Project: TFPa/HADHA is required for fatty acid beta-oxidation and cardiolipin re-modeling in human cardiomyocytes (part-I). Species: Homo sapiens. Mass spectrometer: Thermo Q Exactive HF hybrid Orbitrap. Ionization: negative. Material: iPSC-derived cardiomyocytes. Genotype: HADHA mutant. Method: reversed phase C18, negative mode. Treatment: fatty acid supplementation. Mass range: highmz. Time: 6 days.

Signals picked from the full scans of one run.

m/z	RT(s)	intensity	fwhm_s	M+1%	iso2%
1732.097	260	1.9e4	2	111	-
1816.077	260	2.6e4	2	117	105
1574.101	260	9.4e4	3	93	48
1820.105	260	5.3e4	3	98	64
1876.093	260	5.0e4	3	109	75
1849.056	260	2.1e4	4	-	-
1601.118	260	2.1e4	2	65	-
1892.051	260	1.6e4	3	-	-
1646.062	260	5.4e4	5	-	-
1656.108	260	2.1e4	2	114	-
1870.073	260	2.0e4	3	97	67
1810.061	260	1.6e4	3	82	-
1643.026	260	1.6e4	5	106	-
1864.024	260	1.5e4	5	78	-
1610.071	261	8.9e4	2	90	-
1765.050	261	8.9e4	4	125	77
1524.086	261	6.0e4	2	78	37
1689.123	261	4.1e4	3	25	-
1539.048	261	4.0e4	4	93	-
1829.059	261	3.1e4	5	77	49
1759.031	261	2.6e4	4	147	98
1802.023	261	2.5e4	8	114	85
1847.054	261	2.4e4	2	111	-
1523.081	261	1.9e4	2	-	-
1679.081	261	1.6e4	3	-	-
1715.028	261	8.8e4	3	97	68
1826.075	261	5.6e4	4	117	81
1621.051	261	5.3e4	4	84	-
1556.109	261	2.5e4	3	69	23
1714.023	261	2.5e4	3	-	-
1842.047	261	2.4e4	4	77	79
1607.129	261	2.0e4	2	-	-
1792.033	261	1.9e4	2	-	-
1510.021	261	1.7e4	3	-	-
1564.059	262	8.7e4	3	-	-
1676.093	262	5.1e4	3	-	-
1571.037	262	2.2e4	3	93	48
1709.001	262	1.8e4	2	-	-
1568.079	262	4.5e4	3	-	-
1619.103	262	1.8e4	4	-	-
1293.730	262	1.0e5	3	76	29
1367.767	262	9.5e4	3	74	31
1339.735	262	5.4e4	3	68	30
1343.726	262	4.7e4	2	77	62
1247.724	262	4.7e4	3	62	31
1283.702	262	3.2e4	2	77	-
1323.715	262	2.9e4	3	59	27
1370.742	262	2.5e4	2	52	-
1329.716	262	2.4e4	2	97	40
1541.060	262	2.4e4	4	-	-
1375.733	262	2.3e4	2	65	34
1569.091	262	2.0e4	3	57	-
1270.763	262	2.0e4	2	-	-
1737.011	262	1.7e4	3	-	-
1624.041	262	1.6e4	2	-	-
1955.274	262	1.6e4	2	123	60
1385.726	263	3.1e4	2	71	40
1582.126	263	3.0e4	2	63	37
1479.982	263	2.5e4	12	-	-
1389.748	263	2.3e4	2	93	32
1805.035	263	2.0e4	5	-	-
1243.743	263	1.7e4	1	89	63
1319.678	263	1.6e4	2	79	64
1632.150	263	2.6e4	1	117	-
1592.084	263	2.5e4	2	61	-
1257.784	263	1.9e4	2	61	-
1876.087	263	1.2e5	3	111	65
1701.096	263	4.9e4	3	-	-
1597.048	263	4.5e4	2	106	58
1600.100	263	4.3e4	1	62	-
1816.069	263	4.0e4	2	92	67
1853.055	263	3.9e4	1	96	-
1709.100	263	3.8e4	2	-	-
1862.074	263	3.0e4	2	101	-
1892.052	263	2.5e4	1	86	76
1846.047	263	1.7e4	2	-	-
1728.109	263	1.6e4	2	-	-
1663.106	264	1.1e5	3	-	-
1711.108	264	1.1e5	2	-	-
1736.122	264	9.8e4	3	-	-
1873.075	264	3.1e4	2	-	-
1855.095	264	2.8e4	1	-	-
1739.129	264	2.7e4	3	-	-
1733.102	264	2.7e4	4	-	-
1812.063	264	2.7e4	4	-	-
1761.116	265	4.2e4	2	-	-
1742.122	265	2.4e4	2	-	-
1771.728	265	8.2e4	3	-	-
1779.121	265	5.2e4	3	-	-
1741.092	265	4.8e4	1	-	-
1669.047	265	8.8e4	5	-	-
1870.070	265	7.7e4	4	102	-
1770.674	265	5.3e4	2	-	-
1757.082	265	3.3e4	2	-	-
1218.745	265	3.2e4	2	-	-
1737.126	266	1.1e5	3	73	-
1772.564	266	9.3e4	2	77	-
1740.082	266	7.3e4	1	-	-
1532.002	266	7.2e4	4	111	91
1760.110	266	6.8e4	3	-	-
1763.133	266	6.2e4	3	-	-
1522.053	266	6.2e4	3	88	-
1771.652	266	5.8e4	2	147	-
1716.127	266	5.5e4	3	-	-
1758.108	266	5.0e4	3	74	-
1704.103	266	4.4e4	1	-	-
1810.056	266	3.9e4	5	111	-
1794.939	266	2.4e4	2	-	-
1644.109	267	6.7e4	3	-	-
1824.133	267	6.5e4	2	80	-
1878.092	267	5.1e4	2	63	-
1630.035	267	4.6e4	2	131	-
1786.120	267	4.1e4	2	103	-
1579.983	267	3.3e4	6	-	-
1820.102	267	9.1e4	2	113	57
1715.133	267	8.9e4	3	-	-
1278.813	267	5.3e4	3	-	-
1251.758	267	5.0e4	3	65	-
1580.105	267	3.3e4	4	-	-
1764.160	267	2.2e4	2	-	-
1792.077	267	1.6e4	1	-	-
1311.776	268	2.8e4	3	-	-
1719.060	268	1.2e5	5	102	-
1548.064	268	9.1e4	6	126	64
1741.046	268	3.8e4	5	83	-
1502.057	268	3.1e4	2	-	-
1547.066	268	2.5e4	2	-	-
1733.073	268	2.5e4	2	114	68
1552.071	268	1.9e4	2	-	-
1557.125	268	1.8e4	2	-	-
1466.084	268	4.6e4	2	99	55
1277.809	268	6.7e4	3	-	-
1312.783	268	1.6e4	3	-	-
1253.772	268	1.6e4	3	-	-
1483.012	269	1.8e4	2	-	-
1695.059	269	1.1e5	5	-	-
1540.059	269	8.9e4	4	110	99
1572.049	269	8.2e4	4	102	-
1596.048	269	5.2e4	3	-	-
1645.038	269	4.4e4	2	-	-
1474.037	269	3.6e4	3	-	-
1516.057	269	3.5e4	8	-	-
1546.058	269	3.0e4	3	-	-
1682.079	269	3.0e4	2	119	-
1485.017	269	2.5e4	4	87	-
1447.011	269	2.4e4	4	87	41
1506.082	269	2.3e4	4	48	-
1395.061	269	2.1e4	4	61	-
1557.026	269	9.1e4	4	-	-
1360.920	269	6.8e4	3	95	53
1419.990	269	5.7e4	4	71	74
1556.094	269	5.7e4	4	-	-
1669.120	269	4.9e4	4	-	-
1257.783	269	4.3e4	3	67	35
1495.819	269	4.0e4	3	-	-
1496.267	269	3.8e4	3	84	47
1477.046	269	2.9e4	4	85	67
1271.859	269	2.7e4	4	74	46
1595.027	269	2.6e4	2	-	-
1728.122	269	2.2e4	4	-	-
1393.974	269	1.7e4	4	-	-
1496.331	269	1.6e4	2	-	-
1246.835	269	1.6e4	3	106	-
1497.826	269	1.6e4	2	-	-
1604.008	269	2.8e4	3	-	-
1495.036	270	1.8e4	2	-	-
1225.783	270	4.9e4	3	65	32
1639.084	270	1.2e5	4	-	-
1632.050	270	1.0e5	3	91	-
1555.089	270	9.3e4	4	-	-
1620.038	270	6.6e4	6	-	-
1531.009	270	4.3e4	3	-	-
1692.033	270	4.2e4	3	-	-
1533.022	270	3.9e4	4	-	-
1517.058	270	3.8e4	5	-	-
1603.008	270	3.7e4	3	-	-
1711.022	270	2.2e4	1	-	-
1571.029	270	1.9e4	5	-	-
1487.026	270	1.8e4	3	-	-
1705.007	270	1.7e4	2	104	-
1670.050	270	1.2e5	4	121	107
1746.087	270	8.7e4	4	-	-
1629.029	270	7.7e4	2	89	57
1771.202	270	5.1e4	2	-	-
1251.792	270	3.1e4	2	87	31
1714.023	270	3.0e4	3	-	-
1394.058	270	2.7e4	4	-	-
1605.016	270	2.2e4	3	-	-
1708.016	270	1.8e4	3	-	-
1301.025	270	1.7e4	3	87	-
1424.014	270	1.6e4	4	-	-
1716.035	270	2.3e4	3	-	-
1693.029	271	5.2e4	4	-	-
1835.203	271	1.7e4	3	69	-
1718.053	271	8.0e4	4	-	-
1772.202	271	4.7e4	2	45	-
1862.221	271	3.6e4	3	-	-
1712.032	271	2.4e4	3	-	-
1579.003	271	2.3e4	4	-	-
1739.043	271	1.6e4	3	-	-
